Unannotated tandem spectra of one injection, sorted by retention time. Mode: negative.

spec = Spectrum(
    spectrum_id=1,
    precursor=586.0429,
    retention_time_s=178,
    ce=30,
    m_z=[393.977,424.010,540.047],
    abundance=[400,1000,219]
)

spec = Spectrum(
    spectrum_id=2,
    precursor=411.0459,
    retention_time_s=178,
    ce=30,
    m_z=[135.045,179.035,191.057,201.019,375.070],
    abundance=[492,684,929,802,1000]
)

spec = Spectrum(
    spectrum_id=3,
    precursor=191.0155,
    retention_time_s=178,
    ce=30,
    m_z=[109.028],
    abundance=[1000]
)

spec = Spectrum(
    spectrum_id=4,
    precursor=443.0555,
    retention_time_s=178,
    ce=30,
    m_z=[179.034,201.016,375.072],
    abundance=[636,402,1000]
)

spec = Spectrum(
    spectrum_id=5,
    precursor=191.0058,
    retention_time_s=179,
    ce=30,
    m_z=[109.027,127.040],
    abundance=[913,1000]
)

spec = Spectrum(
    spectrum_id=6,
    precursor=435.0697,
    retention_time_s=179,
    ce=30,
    m_z=[173.045,191.056],
    abundance=[94,1000]
)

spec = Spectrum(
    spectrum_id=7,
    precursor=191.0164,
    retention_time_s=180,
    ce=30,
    m_z=[108.021,109.029,111.009,127.041],
    abundance=[1000,653,583,604]
)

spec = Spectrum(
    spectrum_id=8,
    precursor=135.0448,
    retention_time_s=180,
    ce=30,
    m_z=[134.038],
    abundance=[1000]
)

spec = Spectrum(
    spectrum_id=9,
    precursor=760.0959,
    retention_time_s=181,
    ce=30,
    m_z=[407.006,408.020,445.690,553.061,598.067,760.102],
    abundance=[1000,882,216,546,836,713]
)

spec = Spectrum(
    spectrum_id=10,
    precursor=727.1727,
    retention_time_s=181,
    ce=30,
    m_z=[191.055,353.088,375.072],
    abundance=[1000,240,90]
)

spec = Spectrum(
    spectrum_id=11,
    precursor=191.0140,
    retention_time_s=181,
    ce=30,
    m_z=[108.020,109.027],
    abundance=[1000,486]
)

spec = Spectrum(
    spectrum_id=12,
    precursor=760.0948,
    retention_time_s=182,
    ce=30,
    m_z=[407.007,408.018,553.068,598.062,760.099],
    abundance=[810,522,411,1000,788]
)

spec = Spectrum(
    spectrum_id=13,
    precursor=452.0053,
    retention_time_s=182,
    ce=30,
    m_z=[191.056,233.964,234.972,363.018],
    abundance=[1000,461,772,672]
)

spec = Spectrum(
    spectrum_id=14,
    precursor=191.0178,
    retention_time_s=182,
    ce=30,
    m_z=[108.021,109.029,171.029],
    abundance=[1000,996,741]
)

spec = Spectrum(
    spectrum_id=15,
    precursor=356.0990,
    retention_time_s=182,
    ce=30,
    m_z=[191.055,192.058,193.061,194.066],
    abundance=[646,735,1000,527]
)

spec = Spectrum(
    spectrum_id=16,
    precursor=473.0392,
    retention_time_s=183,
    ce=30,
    m_z=[137.381,191.056,310.999],
    abundance=[215,1000,130]
)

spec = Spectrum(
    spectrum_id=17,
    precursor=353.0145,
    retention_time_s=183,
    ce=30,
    m_z=[127.040,135.045,173.045,191.056],
    abundance=[33,68,50,1000]
)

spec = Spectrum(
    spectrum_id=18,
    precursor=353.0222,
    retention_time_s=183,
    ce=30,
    m_z=[127.040,135.045,173.045,179.035,191.056],
    abundance=[34,70,51,25,1000]
)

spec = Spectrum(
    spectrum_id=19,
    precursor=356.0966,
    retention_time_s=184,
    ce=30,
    m_z=[191.057,192.056,193.062,194.063],
    abundance=[567,314,1000,816]
)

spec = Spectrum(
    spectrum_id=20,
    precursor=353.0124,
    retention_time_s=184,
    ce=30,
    m_z=[127.040,135.045,173.045,179.035,191.056],
    abundance=[33,63,45,23,1000]
)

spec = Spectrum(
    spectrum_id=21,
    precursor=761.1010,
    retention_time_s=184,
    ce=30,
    m_z=[407.010,408.009,408.442,599.075,644.944,761.100],
    abundance=[1000,237,63,177,70,229]
)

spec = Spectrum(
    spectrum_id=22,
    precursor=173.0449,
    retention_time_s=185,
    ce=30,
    m_z=[170.772],
    abundance=[1000]
)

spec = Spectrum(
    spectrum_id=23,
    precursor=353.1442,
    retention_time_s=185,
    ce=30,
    m_z=[127.040,135.045,161.024,173.045,179.035,191.056],
    abundance=[35,71,21,47,23,1000]
)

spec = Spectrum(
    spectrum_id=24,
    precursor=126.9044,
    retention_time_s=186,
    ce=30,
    m_z=[126.905],
    abundance=[1000]
)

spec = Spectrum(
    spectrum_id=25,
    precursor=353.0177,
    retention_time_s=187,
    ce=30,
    m_z=[127.039,135.045,173.045,179.035,191.056],
    abundance=[34,67,49,23,1000]
)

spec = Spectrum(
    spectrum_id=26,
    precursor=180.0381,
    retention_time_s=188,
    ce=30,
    m_z=[135.041,136.048],
    abundance=[671,1000]
)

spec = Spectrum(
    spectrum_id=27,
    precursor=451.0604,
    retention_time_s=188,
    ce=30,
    m_z=[191.056],
    abundance=[1000]
)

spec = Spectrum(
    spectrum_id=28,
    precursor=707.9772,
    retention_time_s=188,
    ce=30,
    m_z=[173.045,174.049,179.035,191.056,192.059,353.088,354.092],
    abundance=[72,24,48,1000,297,208,232]
)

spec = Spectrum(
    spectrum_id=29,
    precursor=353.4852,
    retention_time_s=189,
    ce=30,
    m_z=[127.039,135.045,173.045,179.035,191.056,192.060],
    abundance=[48,88,44,35,1000,52]
)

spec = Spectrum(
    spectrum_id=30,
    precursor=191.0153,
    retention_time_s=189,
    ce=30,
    m_z=[108.021,109.029,127.038],
    abundance=[1000,724,620]
)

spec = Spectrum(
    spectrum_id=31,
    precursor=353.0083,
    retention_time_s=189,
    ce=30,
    m_z=[127.040,135.045,173.045,179.034,191.056],
    abundance=[39,66,50,25,1000]
)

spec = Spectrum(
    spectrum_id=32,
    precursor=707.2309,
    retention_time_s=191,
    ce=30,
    m_z=[173.045,179.035,191.056,353.088],
    abundance=[83,59,1000,295]
)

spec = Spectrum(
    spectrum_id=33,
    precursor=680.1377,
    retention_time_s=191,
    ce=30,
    m_z=[294.069,322.061,407.043,488.072],
    abundance=[170,62,1000,396]
)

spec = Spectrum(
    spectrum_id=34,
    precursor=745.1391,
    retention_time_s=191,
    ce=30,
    m_z=[191.055,391.045],
    abundance=[117,1000]
)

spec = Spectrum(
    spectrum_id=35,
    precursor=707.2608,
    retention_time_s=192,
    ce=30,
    m_z=[173.045,179.035,191.056,353.088],
    abundance=[82,62,1000,301]
)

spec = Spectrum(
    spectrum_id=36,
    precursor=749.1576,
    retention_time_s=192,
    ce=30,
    m_z=[133.028,375.068],
    abundance=[108,1000]
)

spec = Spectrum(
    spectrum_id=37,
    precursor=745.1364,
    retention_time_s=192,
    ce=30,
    m_z=[191.054,391.044,407.003,410.867,598.073],
    abundance=[81,1000,57,45,69]
)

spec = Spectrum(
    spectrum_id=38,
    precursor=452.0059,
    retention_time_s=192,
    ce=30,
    m_z=[191.056,192.058,233.961,234.969,363.017],
    abundance=[1000,283,326,594,366]
)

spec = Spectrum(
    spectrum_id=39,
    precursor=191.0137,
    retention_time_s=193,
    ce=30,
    m_z=[108.021,109.029,111.008,111.044,127.041],
    abundance=[585,1000,375,520,449]
)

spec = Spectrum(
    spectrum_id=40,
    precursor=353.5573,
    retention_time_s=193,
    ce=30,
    m_z=[127.040,134.034,135.045,136.048,161.023,173.045,174.050,179.035,191.056,192.059],
    abundance=[38,23,81,47,29,59,20,50,1000,390]
)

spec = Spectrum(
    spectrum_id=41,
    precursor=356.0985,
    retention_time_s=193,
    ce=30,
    m_z=[191.057,192.058,193.062,194.064],
    abundance=[806,531,722,1000]
)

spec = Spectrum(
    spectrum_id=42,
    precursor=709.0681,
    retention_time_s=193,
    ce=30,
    m_z=[173.045,174.049,175.050,179.034,180.040,181.040,191.056,192.060,193.061,353.088,354.092,355.093],
    abundance=[109,39,20,71,35,24,1000,322,219,199,189,200]
)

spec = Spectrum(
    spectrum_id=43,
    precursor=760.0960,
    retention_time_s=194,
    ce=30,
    m_z=[275.974,362.010,364.026,406.014,407.008,408.016,425.018,466.020,553.064,598.064,714.092,760.094],
    abundance=[88,144,124,128,915,418,211,129,651,1000,93,787]
)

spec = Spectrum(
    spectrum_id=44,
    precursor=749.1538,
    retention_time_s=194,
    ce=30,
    m_z=[281.426,375.070],
    abundance=[56,1000]
)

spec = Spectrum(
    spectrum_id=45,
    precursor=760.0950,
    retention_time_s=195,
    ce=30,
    m_z=[362.010,407.008,408.016,424.008,425.017,553.065,598.064,760.091],
    abundance=[266,970,1000,219,154,479,961,696]
)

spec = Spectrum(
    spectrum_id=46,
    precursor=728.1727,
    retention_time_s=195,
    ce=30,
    m_z=[191.056,192.059,353.089,354.090],
    abundance=[1000,184,166,152]
)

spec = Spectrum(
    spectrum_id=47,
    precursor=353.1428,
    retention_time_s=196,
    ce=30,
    m_z=[127.040,135.045,173.045,179.034,191.056],
    abundance=[41,82,52,28,1000]
)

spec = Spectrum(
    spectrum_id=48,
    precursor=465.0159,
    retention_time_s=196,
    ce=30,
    m_z=[191.056,192.997],
    abundance=[1000,555]
)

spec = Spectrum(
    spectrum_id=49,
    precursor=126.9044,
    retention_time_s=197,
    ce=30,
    m_z=[113.404,126.906],
    abundance=[335,1000]
)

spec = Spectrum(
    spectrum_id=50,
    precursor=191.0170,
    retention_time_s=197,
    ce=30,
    m_z=[109.028,111.009,127.041],
    abundance=[919,556,1000]
)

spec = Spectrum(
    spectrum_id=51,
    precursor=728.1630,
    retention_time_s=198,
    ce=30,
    m_z=[191.056,192.059,354.090,381.088,728.155],
    abundance=[1000,190,333,242,962]
)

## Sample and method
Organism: Ipomoea batatas
Mass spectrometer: Shimadzu LCMS-9030
Sample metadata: extract: 80% methanol; material: leaves; method: reversed-phase C18, negative mode, Shimadzu LCMS-9030 qTOF; strain: Atacama; sample source: leaves Biological Replication
Study: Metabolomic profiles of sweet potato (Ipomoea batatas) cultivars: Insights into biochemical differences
